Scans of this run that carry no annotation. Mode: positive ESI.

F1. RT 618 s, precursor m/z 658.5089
MZ	Int.
655.489	100
658.508	75
656.494	62
319.221	18
375.256	13
193.121	7
545.414	7
338.272	6
261.229	6
320.229	6
271.168	6
294.149	5
295.195	5
247.239	5
222.148	5
545.372	5
296.200	5
321.219	5
305.245	5
315.235	5
313.269	5
354.274	5

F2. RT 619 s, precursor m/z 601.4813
MZ	Int.
601.482	100
319.222	19
305.249	13
599.495	13
321.239	11
320.234	10
501.411	10
599.422	10
313.277	9
403.409	9
317.210	8
230.005	8
303.199	8
243.213	7
247.003	7
549.479	7
255.176	7
378.187	7
455.420	7
403.351	6
543.479	6
271.226	6

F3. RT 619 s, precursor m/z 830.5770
MZ	Int.
830.575	100
770.557	14
828.557	10
771.565	7
334.166	7
295.114	5
335.167	4
827.598	4
718.449	3
826.587	3
352.173	2
353.179	2
279.230	2
306.171	2
297.133	2
774.555	2
290.178	2
658.434	2
339.140	1
275.088	1
768.529	1
228.136	1

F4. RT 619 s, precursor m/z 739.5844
MZ	Int.
308.150	100
306.129	27
309.157	23
234.148	19
307.140	12
736.501	11
289.131	11
262.145	10
232.135	10
223.101	10
280.152	10
737.542	9
307.198	8
290.135	7
246.084	7
263.144	6
324.148	6
600.491	6
366.148	6
260.132	6
459.361	6
316.157	6

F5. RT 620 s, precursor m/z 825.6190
MZ	Int.
352.176	100
334.165	94
288.158	28
306.169	20
335.168	19
353.178	17
316.154	16
270.147	10
332.148	9
289.161	9
242.153	9
307.160	9
317.157	6
370.189	6
350.178	5
509.381	5
354.187	5
823.569	5
473.302	5
344.159	5
480.351	5
213.115	4

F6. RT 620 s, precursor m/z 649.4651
MZ	Int.
649.467	100
647.447	36
537.341	15
339.293	15
535.326	15
538.345	10
589.448	9
214.081	8
213.073	8
477.320	7
335.258	6
279.242	5
337.269	4
478.323	4
353.264	4
243.206	4
338.280	3
590.465	3
261.196	3
263.130	3
229.071	2
322.169	2

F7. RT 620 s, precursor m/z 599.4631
MZ	Int.
317.207	100
599.467	80
318.211	20
347.171	19
413.375	14
319.228	11
281.159	10
306.318	10
292.267	10
391.359	10
349.137	9
566.448	9
265.253	9
522.412	8
379.352	8
322.248	7
469.386	7
582.515	7
580.449	7
535.410	7
578.518	7
245.130	7

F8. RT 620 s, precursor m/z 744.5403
MZ	Int.
744.540	100
742.528	25
491.369	13
269.105	11
632.410	8
265.273	8
264.266	7
313.279	7
575.507	7
185.086	7
309.161	6
688.531	6
631.393	6
290.136	5
305.211	5
473.371	5
409.356	5
242.160	5
263.124	5
666.521	5
221.230	5
413.317	5

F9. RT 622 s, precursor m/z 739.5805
MZ	Int.
308.149	100
309.153	27
306.132	16
290.140	16
288.119	10
262.139	10
280.148	9
244.134	7
234.145	7
281.155	6
216.135	6
251.089	6
207.113	4
291.134	4
187.074	4
272.123	4
263.143	4
310.152	4
736.501	3
231.208	3
210.089	3
245.139	3

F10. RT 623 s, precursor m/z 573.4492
MZ	Int.
317.209	100
573.452	77
318.209	21
269.171	14
260.213	12
539.294	10
205.161	9
279.229	9
222.100	8
278.211	8
234.162	8
215.144	8
233.150	8
391.280	7
247.046	7
191.105	6
248.067	6
238.224	6
281.186	6
290.211	6
291.103	6
541.456	5

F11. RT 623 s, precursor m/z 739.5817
MZ	Int.
308.150	100
262.144	16
290.140	15
244.131	10
309.152	9
280.153	9
306.133	8
234.147	8
326.161	7
245.134	4
291.147	4
310.149	4
260.135	3
288.128	3
251.091	3
263.139	3
218.154	2
217.129	2
737.468	2
216.139	2
307.138	2

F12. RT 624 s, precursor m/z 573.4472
MZ	Int.
317.208	100
573.450	54
277.219	17
223.163	12
318.206	11
284.261	11
297.241	11
184.044	10
414.377	10
299.196	10
526.137	9
237.114	8
571.488	8
535.313	7
399.343	7
515.406	7
412.368	7
233.150	7
301.236	7
543.385	6
423.347	6
570.610	6

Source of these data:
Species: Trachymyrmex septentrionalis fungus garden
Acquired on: maXis
Method: C18 reversed phase, ESI, maXis Q-TOF
Extract: dichloromethane/methanol
Material: fungus garden
Study: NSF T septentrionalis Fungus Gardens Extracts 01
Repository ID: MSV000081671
